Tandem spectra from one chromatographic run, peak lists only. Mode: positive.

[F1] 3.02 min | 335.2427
329.187 : 100 | 318.196 : 62 | 326.711 : 40 | 329.687 : 24 | 133.086 : 19 | 318.698 : 19 | 327.208 : 18 | 210.113 : 17 | 319.201 : 17 | 188.103 : 14 | 232.129 : 14 | 177.110 : 11 | 254.138 : 11 | 265.161 : 10 | 166.091 : 9 | 221.140 : 8 | 185.115 : 8 | 277.096 : 7 | 199.123 : 7 | 243.158 : 7 | 251.083 : 7 | 149.058 : 6 | 171.099 : 6 | 330.183 : 6 | 315.154 : 5 | 144.081 : 5 | 240.113 : 4

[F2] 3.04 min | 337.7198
329.186 : 100 | 318.199 : 28 | 329.687 : 23 | 188.101 : 18 | 232.130 : 15 | 166.090 : 13 | 326.711 : 12 | 330.187 : 12 | 177.112 : 12 | 293.094 : 9 | 254.142 : 8 | 318.696 : 7 | 327.711 : 7 | 133.086 : 7 | 210.115 : 7 | 327.210 : 7 | 336.175 : 6 | 247.079 : 6 | 206.067 : 5 | 304.065 : 5 | 109.068 : 5 | 336.136 : 5 | 195.053 : 5 | 134.091 : 4 | 255.143 : 4 | 326.035 : 4 | 226.009 : 4 | 284.142 : 4 | 319.174 : 4

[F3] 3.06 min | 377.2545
371.197 : 100 | 360.207 : 48 | 371.699 : 35 | 368.719 : 32 | 360.708 : 13 | 369.219 : 13 | 193.086 : 8 | 133.085 : 8 | 347.167 : 6 | 230.114 : 6 | 361.207 : 5 | 177.091 : 5 | 274.139 : 5 | 305.153 : 5 | 369.720 : 4 | 222.118 : 4 | 375.179 : 4

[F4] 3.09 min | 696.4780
679.411 : 100 | 680.414 : 41 | 133.086 : 23 | 177.112 : 22 | 681.423 : 11 | 265.165 : 9 | 309.193 : 8 | 353.215 : 8 | 221.138 : 7 | 591.359 : 5 | 682.429 : 5 | 371.227 : 5 | 529.324 : 5 | 397.243 : 4

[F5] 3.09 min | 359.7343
351.200 : 100 | 351.702 : 31 | 340.210 : 30 | 348.722 : 20 | 340.712 : 18 | 163.076 : 17 | 188.104 : 14 | 133.085 : 14 | 210.117 : 11 | 254.142 : 9 | 349.222 : 9 | 352.201 : 8 | 177.111 : 8 | 166.089 : 6 | 341.212 : 5 | 144.077 : 5 | 298.168 : 4 | 232.133 : 4

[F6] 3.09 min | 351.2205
340.208 : 100 | 133.086 : 57 | 340.710 : 47 | 177.111 : 40 | 221.138 : 36 | 188.101 : 34 | 166.090 : 31 | 210.116 : 26 | 341.215 : 24 | 265.166 : 20 | 232.131 : 17 | 348.723 : 15 | 254.141 : 14 | 144.076 : 12 | 243.152 : 12 | 199.122 : 10 | 287.178 : 9 | 307.174 : 9 | 155.100 : 9 | 329.187 : 8 | 349.215 : 8 | 340.299 : 7 | 283.173 : 6 | 168.108 : 5 | 211.125 : 5 | 223.150 : 5 | 252.167 : 5 | 276.153 : 5 | 298.174 : 5 | 145.080 : 5 | 349.187 : 5

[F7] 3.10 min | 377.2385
171.102 : 100 | 189.111 : 82 | 248.140 : 37 | 135.084 : 10 | 97.101 : 9 | 125.095 : 8 | 331.189 : 8 | 172.104 : 7 | 217.103 : 7 | 181.048 : 6 | 100.052 : 5 | 190.117 : 5 | 286.154 : 5 | 136.051 : 5 | 147.053 : 5 | 341.700 : 5 | 125.067 : 5 | 144.114 : 5 | 197.047 : 5 | 213.110 : 5 | 322.678 : 5 | 109.101 : 4 | 150.061 : 4 | 151.097 : 4 | 177.048 : 4 | 286.103 : 4 | 377.239 : 4 | 154.017 : 4 | 194.158 : 4 | 370.152 : 4 | 170.202 : 4 | 189.069 : 4 | 311.123 : 4

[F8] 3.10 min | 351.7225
340.711 : 100 | 133.086 : 59 | 210.117 : 47 | 188.102 : 45 | 177.114 : 45 | 166.090 : 44 | 232.130 : 39 | 254.143 : 29 | 144.077 : 26 | 221.141 : 26 | 199.125 : 22 | 340.207 : 22 | 349.721 : 22 | 244.155 : 21 | 307.171 : 20 | 341.215 : 20 | 276.146 : 19 | 122.062 : 19 | 178.113 : 19 | 298.169 : 17 | 329.689 : 17 | 349.230 : 17 | 259.122 : 15 | 211.092 : 13 | 185.110 : 13 | 212.090 : 12 | 277.165 : 12 | 296.685 : 12 | 297.199 : 12 | 238.037 : 12 | 311.137 : 12 | 175.100 : 11 | 189.124 : 11 | 257.104 : 11

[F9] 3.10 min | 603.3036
415.164 : 100 | 227.058 : 41 | 245.071 : 35 | 209.049 : 29 | 416.167 : 24 | 263.081 : 22 | 600.855 : 13 | 246.072 : 12 | 601.355 : 11 | 153.024 : 8 | 417.169 : 7 | 371.196 : 7 | 433.175 : 6 | 137.059 : 6 | 395.179 : 6 | 419.165 : 6 | 524.833 : 6 | 129.104 : 5 | 189.078 : 5 | 557.806 : 5 | 474.259 : 5 | 557.219 : 5 | 263.135 : 5 | 112.091 : 5 | 190.071 : 5 | 535.318 : 5 | 88.063 : 5 | 343.978 : 5 | 595.309 : 5 | 141.061 : 4 | 169.138 : 4 | 181.047 : 4 | 413.071 : 4 | 528.790 : 4 | 554.281 : 4 | 594.643 : 4

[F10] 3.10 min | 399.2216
211.094 : 100 | 212.098 : 25 | 185.115 : 12 | 396.208 : 8 | 373.277 : 8 | 264.151 : 7 | 371.213 : 7 | 382.219 : 7 | 196.099 : 7 | 259.071 : 6 | 318.162 : 6 | 343.252 : 6 | 384.157 : 6 | 120.084 : 6 | 142.999 : 6 | 187.041 : 6 | 237.090 : 6 | 383.156 : 6 | 175.082 : 6 | 211.127 : 6 | 391.184 : 6 | 141.092 : 6 | 148.047 : 6 | 221.110 : 6 | 303.140 : 6 | 349.190 : 6 | 93.080 : 5 | 123.041 : 5 | 189.110 : 5 | 217.093 : 5 | 253.096 : 5 | 382.186 : 5 | 111.077 : 5 | 119.086 : 5 | 121.036 : 5 | 152.047 : 5

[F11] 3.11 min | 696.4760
679.413 : 100 | 680.414 : 33 | 133.086 : 28 | 177.111 : 15 | 441.271 : 12 | 181.047 : 11 | 221.137 : 10 | 397.241 : 9 | 485.297 : 9 | 661.380 : 9 | 445.182 : 8 | 503.301 : 8 | 283.176 : 7 | 445.111 : 7 | 555.629 : 7 | 644.079 : 7 | 137.059 : 7 | 264.158 : 7 | 309.190 : 7 | 395.201 : 7 | 117.094 : 7 | 170.039 : 7 | 532.550 : 7 | 677.687 : 7 | 372.231 : 6 | 444.268 : 6 | 460.706 : 6 | 539.824 : 6 | 692.162 : 6 | 694.308 : 6 | 152.077 : 6 | 321.167 : 6 | 323.167 : 6 | 388.152 : 6 | 423.198 : 6 | 571.849 : 6

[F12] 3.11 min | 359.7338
351.200 : 100 | 163.075 : 57 | 340.210 : 50 | 351.703 : 42 | 349.228 : 31 | 340.713 : 27 | 352.202 : 19 | 348.724 : 18 | 188.107 : 17 | 133.087 : 17 | 177.110 : 17 | 233.068 : 15 | 162.067 : 14 | 349.715 : 14 | 298.175 : 14 | 105.035 : 13 | 99.046 : 12 | 160.128 : 12 | 341.215 : 11 | 261.184 : 11 | 293.164 : 11 | 215.094 : 10 | 264.129 : 10 | 358.193 : 10 | 144.083 : 10 | 164.080 : 10 | 175.100 : 10 | 210.113 : 10 | 119.047 : 9 | 155.099 : 9 | 237.111 : 9 | 254.142 : 9 | 257.151 : 9 | 335.178 : 9 | 201.123 : 9 | 333.949 : 9

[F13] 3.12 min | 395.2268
331.171 : 100 | 305.159 : 78 | 391.194 : 73 | 111.046 : 72 | 259.113 : 72 | 261.127 : 70 | 230.115 : 69 | 217.101 : 66 | 139.073 : 62 | 393.204 : 62 | 186.092 : 61 | 129.052 : 58 | 133.085 : 58 | 347.166 : 58 | 375.196 : 53 | 195.126 : 48 | 273.142 : 48 | 392.197 : 48 | 267.080 : 45 | 122.066 : 42 | 166.089 : 42 | 167.069 : 41 | 349.166 : 41 | 377.331 : 41 | 252.138 : 39 | 177.089 : 38 | 370.224 : 38 | 121.099 : 36 | 134.087 : 36 | 227.071 : 36 | 173.076 : 34 | 393.702 : 34 | 157.081 : 33 | 177.114 : 33 | 316.133 : 33

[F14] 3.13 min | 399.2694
393.211 : 100 | 390.734 : 69 | 382.219 : 37 | 393.712 : 27 | 391.234 : 27 | 382.719 : 27 | 274.140 : 13 | 391.733 : 8 | 263.148 : 8 | 383.219 : 8 | 340.185 : 7 | 394.217 : 6 | 285.162 : 6 | 177.112 : 6 | 133.086 : 6 | 155.070 : 6 | 392.236 : 6 | 397.215 : 6 | 349.179 : 5 | 391.194 : 5 | 383.147 : 5 | 219.123 : 5 | 318.166 : 4 | 131.069 : 4 | 252.126 : 4 | 296.153 : 4 | 347.170 : 4

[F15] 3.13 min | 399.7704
393.212 : 100 | 382.219 : 67 | 393.713 : 65 | 390.732 : 54 | 391.234 : 25 | 382.721 : 18 | 391.733 : 16 | 394.207 : 13 | 177.114 : 12 | 133.084 : 10 | 296.155 : 10 | 274.143 : 9 | 331.176 : 8 | 392.234 : 8 | 384.198 : 7 | 347.174 : 6 | 252.122 : 6 | 305.156 : 6 | 383.229 : 6 | 337.703 : 6 | 228.133 : 6 | 163.075 : 6 | 185.119 : 5 | 125.058 : 5 | 397.217 : 5 | 99.042 : 5 | 241.120 : 5 | 307.670 : 5 | 175.096 : 5 | 303.136 : 5 | 304.147 : 5 | 315.684 : 5 | 265.147 : 4 | 338.213 : 4 | 172.077 : 4

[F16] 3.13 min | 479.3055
107.048 : 100 | 281.149 : 55 | 299.165 : 47 | 270.107 : 32 | 425.233 : 32 | 185.115 : 31 | 136.056 : 28 | 240.128 : 27 | 475.580 : 24 | 133.084 : 23 | 318.180 : 23 | 338.184 : 23 | 404.233 : 23 | 134.086 : 22 | 174.062 : 22 | 202.085 : 22 | 257.144 : 22 | 282.153 : 22 | 331.185 : 22 | 426.739 : 22 | 120.082 : 21 | 191.109 : 21 | 284.149 : 21 | 285.159 : 21 | 320.154 : 21 | 463.171 : 21 | 476.760 : 21 | 215.141 : 20 | 254.140 : 20 | 285.119 : 20 | 296.209 : 20 | 317.176 : 20 | 328.122 : 20 | 359.191 : 20 | 452.168 : 20 | 121.064 : 19

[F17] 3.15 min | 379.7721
373.214 : 100 | 362.223 : 77 | 370.735 : 45 | 373.715 : 31 | 371.237 : 30 | 133.086 : 27 | 362.723 : 25 | 177.111 : 10 | 221.141 : 8 | 363.226 : 8 | 166.090 : 8 | 232.128 : 7 | 188.100 : 7 | 210.114 : 7 | 254.142 : 6 | 371.738 : 6 | 233.069 : 5 | 298.165 : 5 | 318.199 : 5 | 199.124 : 4 | 309.190 : 4

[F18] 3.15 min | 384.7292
373.715 : 100 | 373.214 : 76 | 374.215 : 52 | 382.195 : 25 | 133.085 : 22 | 382.228 : 22 | 232.131 : 19 | 374.714 : 17 | 188.103 : 12 | 255.140 : 11 | 166.087 : 11 | 210.115 : 11 | 211.057 : 11 | 381.718 : 8 | 140.073 : 8 | 382.687 : 8 | 251.129 : 7 | 254.156 : 7 | 382.721 : 7 | 220.088 : 7 | 139.038 : 6 | 223.137 : 6 | 351.694 : 6

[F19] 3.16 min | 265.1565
249.146 : 100 | 209.118 : 77 | 128.064 : 73 | 229.146 : 68 | 153.092 : 42 | 233.045 : 42 | 231.132 : 40 | 238.061 : 40 | 255.146 : 38 | 195.006 : 37 | 203.141 : 37 | 207.030 : 37 | 241.889 : 35 | 125.056 : 33 | 157.001 : 33 | 217.964 : 33 | 109.099 : 32 | 155.101 : 32 | 226.978 : 32 | 217.083 : 30 | 205.082 : 27

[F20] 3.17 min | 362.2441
177.111 : 100 | 133.086 : 82 | 163.076 : 51 | 221.139 : 51 | 155.099 : 45 | 243.151 : 38 | 199.124 : 34 | 131.071 : 20 | 124.083 : 18 | 265.164 : 17 | 134.088 : 16 | 239.154 : 13 | 309.188 : 13 | 164.104 : 13 | 105.033 : 12 | 102.066 : 11 | 146.095 : 11 | 266.169 : 10 | 156.101 : 10 | 178.115 : 9 | 347.157 : 8 | 222.151 : 7 | 255.118 : 7 | 307.184 : 7 | 340.713 : 7 | 327.213 : 7 | 221.208 : 7 | 315.129 : 7 | 142.091 : 6 | 219.117 : 6 | 329.686 : 6 | 340.219 : 6 | 173.124 : 6 | 289.180 : 6 | 105.065 : 6 | 239.081 : 6

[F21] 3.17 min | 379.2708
373.214 : 100 | 362.224 : 76 | 370.735 : 74 | 373.715 : 41 | 362.721 : 24 | 371.237 : 22 | 133.086 : 20 | 177.111 : 16 | 254.140 : 15 | 363.224 : 15 | 276.153 : 14 | 188.104 : 12 | 221.141 : 12 | 243.147 : 12 | 371.742 : 11 | 210.116 : 10 | 233.068 : 10 | 166.090 : 10 | 217.100 : 9 | 374.217 : 9 | 251.080 : 8 | 321.126 : 8 | 360.218 : 7 | 196.088 : 7 | 277.158 : 6 | 192.113 : 6 | 290.109 : 6 | 320.186 : 6 | 102.064 : 6 | 155.104 : 6 | 163.085 : 6 | 185.113 : 6 | 232.126 : 6 | 295.689 : 6 | 131.067 : 6 | 196.113 : 6

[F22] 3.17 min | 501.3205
111.045 : 100 | 337.103 : 98 | 498.756 : 88 | 499.265 : 86 | 479.782 : 80 | 490.275 : 76 | 358.144 : 67 | 177.112 : 59 | 331.168 : 59 | 415.262 : 59 | 294.173 : 55 | 371.234 : 55 | 335.036 : 53 | 435.129 : 51 | 291.064 : 49 | 494.765 : 49 | 498.926 : 49 | 286.140 : 47 | 400.731 : 47 | 423.235 : 47 | 479.272 : 47 | 486.780 : 47 | 493.240 : 47 | 233.950 : 45 | 108.055 : 43 | 155.071 : 43 | 225.116 : 43 | 228.127 : 43 | 267.178 : 43 | 272.153 : 43 | 426.250 : 43 | 439.253 : 43 | 457.264 : 43 | 470.766 : 43 | 141.059 : 41 | 141.108 : 41

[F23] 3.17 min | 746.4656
744.391 : 100 | 209.103 : 73 | 653.137 : 65 | 139.042 : 63 | 667.796 : 61 | 696.825 : 59 | 191.081 : 57 | 461.269 : 53 | 697.649 : 53 | 207.136 : 51 | 349.197 : 51 | 389.971 : 51 | 508.932 : 51 | 643.721 : 51 | 231.171 : 49 | 368.241 : 49 | 610.319 : 49 | 209.080 : 47 | 285.135 : 47 | 531.183 : 47 | 594.102 : 47 | 147.115 : 45 | 249.101 : 45 | 259.157 : 45 | 692.094 : 45 | 743.257 : 45 | 242.007 : 43 | 247.072 : 43 | 271.085 : 43 | 344.092 : 43 | 379.141 : 43 | 384.248 : 43 | 427.215 : 43 | 431.157 : 43 | 655.382 : 43 | 113.091 : 41

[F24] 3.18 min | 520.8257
512.282 : 100 | 513.283 : 39 | 512.786 : 35 | 501.295 : 27 | 518.315 : 25 | 509.804 : 25 | 518.818 : 24 | 510.305 : 23 | 519.324 : 17 | 510.810 : 15 | 133.085 : 14 | 513.787 : 14 | 513.328 : 13 | 501.791 : 13 | 337.108 : 11 | 305.160 : 11 | 475.732 : 10 | 492.693 : 10 | 212.069 : 9 | 397.891 : 9 | 437.236 : 9 | 456.537 : 9 | 281.188 : 9 | 360.031 : 9 | 412.752 : 9 | 438.246 : 9 | 207.858 : 8 | 397.251 : 8 | 431.227 : 8 | 493.086 : 8 | 329.095 : 8 | 338.214 : 8 | 343.177 : 8 | 445.228 : 8 | 111.044 : 8 | 283.145 : 8

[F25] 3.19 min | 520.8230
512.286 : 100 | 509.803 : 73 | 512.785 : 63 | 501.292 : 38 | 337.111 : 28 | 513.283 : 25 | 501.794 : 24 | 349.188 : 21 | 505.266 : 20 | 510.308 : 19 | 518.817 : 19 | 437.238 : 19 | 305.156 : 17 | 518.318 : 17 | 511.314 : 17 | 111.042 : 16 | 239.152 : 15 | 199.102 : 15 | 133.086 : 15 | 438.239 : 15 | 502.297 : 14 | 261.134 : 13 | 294.171 : 11 | 433.199 : 11 | 478.003 : 11 | 371.181 : 10 | 371.676 : 10 | 375.149 : 10 | 498.767 : 10 | 95.051 : 10 | 243.127 : 10 | 364.664 : 10 | 393.211 : 10 | 510.023 : 10 | 513.792 : 10 | 479.247 : 9

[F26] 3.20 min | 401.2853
395.226 : 100 | 392.749 : 53 | 384.235 : 43 | 395.730 : 42 | 393.249 : 27 | 133.085 : 15 | 384.738 : 14 | 177.112 : 10 | 221.141 : 10 | 393.754 : 9 | 254.145 : 8 | 188.103 : 7 | 396.230 : 6 | 265.162 : 5 | 243.153 : 5 | 232.129 : 5 | 373.210 : 5 | 394.255 : 5 | 385.242 : 5 | 210.115 : 4

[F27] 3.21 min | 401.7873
395.227 : 100 | 392.748 : 60 | 384.236 : 42 | 395.728 : 32 | 384.738 : 20 | 393.249 : 18 | 396.230 : 12 | 210.117 : 10 | 133.086 : 9 | 177.111 : 8 | 254.143 : 8 | 276.155 : 7 | 362.226 : 7 | 188.103 : 7 | 221.139 : 7 | 232.131 : 6 | 393.753 : 6 | 385.241 : 6 | 309.190 : 5 | 265.168 : 5 | 394.257 : 5 | 351.205 : 4 | 243.149 : 4

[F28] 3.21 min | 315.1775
107.049 : 100 | 133.065 : 68 | 149.059 : 29 | 108.053 : 17 | 191.107 : 17 | 105.070 : 12 | 105.033 : 11 | 134.065 : 11 | 297.151 : 10 | 103.054 : 8 | 122.066 : 7 | 189.121 : 6 | 123.112 : 5 | 277.095 : 5 | 106.072 : 5 | 224.067 : 5 | 236.038 : 5 | 279.139 : 5 | 239.235 : 5 | 104.059 : 4 | 130.050 : 4 | 150.065 : 4 | 183.103 : 4 | 237.206 : 4 | 295.173 : 4 | 121.060 : 4 | 249.095 : 4 | 267.090 : 4 | 296.079 : 4 | 92.057 : 4 | 199.067 : 4 | 261.126 : 4 | 313.107 : 4

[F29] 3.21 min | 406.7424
395.727 : 100 | 395.225 : 86 | 403.738 : 70 | 404.239 : 47 | 404.740 : 39 | 396.233 : 36 | 188.103 : 26 | 221.137 : 18 | 254.140 : 17 | 232.132 : 15 | 298.165 : 14 | 396.730 : 14 | 395.097 : 13 | 177.114 : 12 | 404.702 : 12 | 405.194 : 11 | 166.090 : 9 | 208.076 : 8 | 391.195 : 8 | 133.087 : 8 | 144.079 : 8 | 196.997 : 8 | 303.130 : 8 | 219.117 : 8 | 243.119 : 8 | 277.165 : 8 | 321.276 : 8

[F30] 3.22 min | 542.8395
534.295 : 100 | 534.796 : 50 | 531.816 : 49 | 532.319 : 22 | 540.832 : 20 | 540.331 : 20 | 535.298 : 19 | 523.306 : 19 | 532.822 : 15 | 195.124 : 8 | 133.085 : 8 | 137.060 : 7 | 535.794 : 7 | 501.296 : 7 | 533.318 : 7 | 541.336 : 7 | 437.231 : 6 | 541.267 : 6 | 393.215 : 5 | 523.807 : 5 | 177.111 : 5 | 258.150 : 5 | 287.145 : 5 | 237.114 : 5 | 349.184 : 5 | 243.121 : 5 | 536.553 : 5 | 111.044 : 4 | 448.252 : 4

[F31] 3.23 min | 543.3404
534.294 : 100 | 534.798 : 65 | 535.299 : 34 | 531.818 : 33 | 532.318 : 30 | 532.825 : 26 | 523.309 : 21 | 133.087 : 20 | 540.830 : 19 | 481.265 : 16 | 541.341 : 16 | 524.305 : 14 | 349.186 : 14 | 541.261 : 14 | 540.330 : 13 | 523.794 : 13 | 199.097 : 11 | 393.209 : 10 | 217.109 : 9 | 521.270 : 9 | 235.115 : 8 | 261.128 : 8 | 239.154 : 8 | 283.175 : 8 | 520.273 : 8 | 535.794 : 8 | 159.095 : 8 | 541.108 : 8 | 482.273 : 7 | 433.282 : 7 | 505.243 : 7

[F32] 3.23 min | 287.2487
184.169 : 100 | 185.171 : 14 | 285.284 : 14 | 121.102 : 7 | 197.024 : 6 | 269.157 : 6 | 122.064 : 5 | 165.068 : 5 | 153.169 : 5 | 193.087 : 5 | 249.182 : 5 | 257.074 : 5 | 227.089 : 5 | 139.045 : 4 | 227.128 : 4 | 115.076 : 4 | 127.072 : 4 | 160.995 : 4 | 164.156 : 4 | 119.082 : 4 | 135.947 : 4 | 211.138 : 4

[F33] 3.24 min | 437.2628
426.246 : 100 | 435.257 : 91 | 434.756 : 83 | 426.748 : 73 | 133.085 : 46 | 427.249 : 46 | 435.755 : 37 | 417.157 : 33 | 393.208 : 31 | 263.147 : 30 | 177.113 : 27 | 241.137 : 26 | 285.161 : 21 | 404.228 : 21 | 329.694 : 21 | 296.152 : 20 | 252.130 : 20 | 318.172 : 19 | 235.095 : 19 | 316.189 : 19 | 217.105 : 18 | 134.093 : 18 | 155.075 : 18 | 167.067 : 18 | 230.119 : 18 | 318.664 : 18 | 419.229 : 17 | 329.186 : 17 | 195.125 : 15 | 261.131 : 15 | 331.179 : 15 | 418.150 : 15 | 427.764 : 15 | 99.045 : 14 | 416.229 : 14 | 233.079 : 14

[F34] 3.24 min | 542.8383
534.293 : 100 | 540.330 : 57 | 534.796 : 47 | 133.088 : 41 | 181.047 : 41 | 531.814 : 36 | 532.318 : 33 | 343.098 : 30 | 540.836 : 30 | 535.297 : 28 | 523.303 : 20 | 541.325 : 18 | 532.818 : 17 | 437.249 : 17 | 523.812 : 14 | 165.088 : 14 | 177.112 : 13 | 536.293 : 13 | 419.222 : 12 | 482.269 : 12 | 160.085 : 12 | 525.296 : 12 | 537.299 : 12 | 417.213 : 11 | 305.154 : 10 | 393.213 : 10 | 463.250 : 10 | 473.813 : 10 | 173.075 : 10 | 274.148 : 10 | 294.167 : 10 | 468.767 : 10 | 510.126 : 10 | 536.820 : 10 | 293.123 : 10 | 520.256 : 10

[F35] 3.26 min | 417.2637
233.079 : 100 | 406.250 : 88 | 414.759 : 75 | 133.086 : 75 | 177.112 : 62 | 415.264 : 57 | 221.139 : 43 | 210.116 : 41 | 243.151 : 39 | 406.752 : 36 | 232.131 : 27 | 407.250 : 26 | 265.162 : 25 | 199.126 : 23 | 188.101 : 22 | 254.142 : 22 | 166.088 : 21 | 234.083 : 21 | 181.050 : 19 | 276.157 : 18 | 144.075 : 17 | 407.758 : 15 | 287.181 : 14 | 155.099 : 13 | 373.209 : 12 | 230.152 : 11 | 298.170 : 11 | 395.226 : 11 | 167.070 : 11 | 211.107 : 10 | 362.230 : 10 | 384.234 : 10 | 309.196 : 10 | 393.251 : 10

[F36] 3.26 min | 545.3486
181.050 : 100 | 343.102 : 48 | 337.105 : 39 | 185.081 : 28 | 527.177 : 22 | 133.086 : 20 | 182.054 : 16 | 199.062 : 15 | 528.180 : 15 | 177.111 : 14 | 272.156 : 13 | 325.088 : 12 | 275.090 : 11 | 542.800 : 11 | 338.104 : 10 | 344.108 : 9 | 501.286 : 9 | 360.207 : 9 | 371.222 : 9 | 534.291 : 9 | 243.122 : 7 | 99.044 : 7 | 153.056 : 7 | 543.300 : 7 | 221.138 : 7 | 239.151 : 7 | 283.175 : 7 | 233.079 : 6 | 301.092 : 6 | 448.262 : 6 | 523.307 : 6 | 543.825 : 6 | 419.230 : 6 | 536.320 : 6 | 137.064 : 5 | 373.214 : 5

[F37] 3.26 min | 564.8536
556.309 : 100 | 553.828 : 90 | 556.808 : 74 | 562.346 : 58 | 554.333 : 44 | 562.846 : 35 | 545.316 : 30 | 557.309 : 30 | 181.050 : 27 | 554.828 : 26 | 437.233 : 24 | 393.212 : 19 | 481.261 : 19 | 563.340 : 15 | 133.086 : 14 | 545.820 : 12 | 534.298 : 11 | 415.189 : 10 | 435.266 : 10 | 482.266 : 9 | 558.311 : 9 | 305.156 : 9 | 350.185 : 9 | 546.311 : 9 | 261.130 : 9 | 287.149 : 9 | 459.247 : 9 | 542.276 : 9 | 207.136 : 8 | 529.681 : 8 | 349.180 : 8

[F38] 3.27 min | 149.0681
105.033 : 100 | 106.036 : 23 | 133.025 : 6

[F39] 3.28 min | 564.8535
556.309 : 100 | 562.345 : 81 | 562.846 : 61 | 556.813 : 47 | 553.830 : 39 | 554.331 : 33 | 545.315 : 20 | 305.161 : 19 | 261.133 : 18 | 133.086 : 18 | 545.819 : 16 | 557.307 : 15 | 563.347 : 15 | 437.237 : 14 | 554.835 : 14 | 503.237 : 12 | 111.042 : 12 | 393.210 : 11 | 563.306 : 11 | 375.191 : 9 | 181.051 : 9 | 331.172 : 8 | 337.103 : 8 | 504.291 : 8 | 177.112 : 8 | 406.206 : 8 | 481.264 : 8 | 562.172 : 8 | 349.178 : 7 | 371.224 : 7 | 199.062 : 7 | 327.200 : 7 | 350.194 : 7

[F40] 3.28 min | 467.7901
459.250 : 100 | 459.750 : 45 | 465.284 : 30 | 465.785 : 30 | 456.771 : 24 | 457.770 : 22 | 448.255 : 20 | 457.274 : 15 | 233.073 : 12 | 261.126 : 12 | 121.027 : 10 | 449.269 : 9 | 290.174 : 9 | 363.124 : 9 | 458.281 : 9 | 460.255 : 8 | 252.130 : 8 | 277.093 : 7 | 451.238 : 7 | 460.753 : 7 | 349.193 : 7 | 232.126 : 7 | 391.190 : 7 | 437.238 : 7 | 185.082 : 6 | 260.166 : 6 | 435.221 : 6 | 393.209 : 6 | 448.764 : 6 | 459.162 : 6

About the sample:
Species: Homo sapiens
Instrument: maXis
Preparation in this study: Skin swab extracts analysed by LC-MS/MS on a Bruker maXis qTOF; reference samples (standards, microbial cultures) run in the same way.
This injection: material: skin swab
Data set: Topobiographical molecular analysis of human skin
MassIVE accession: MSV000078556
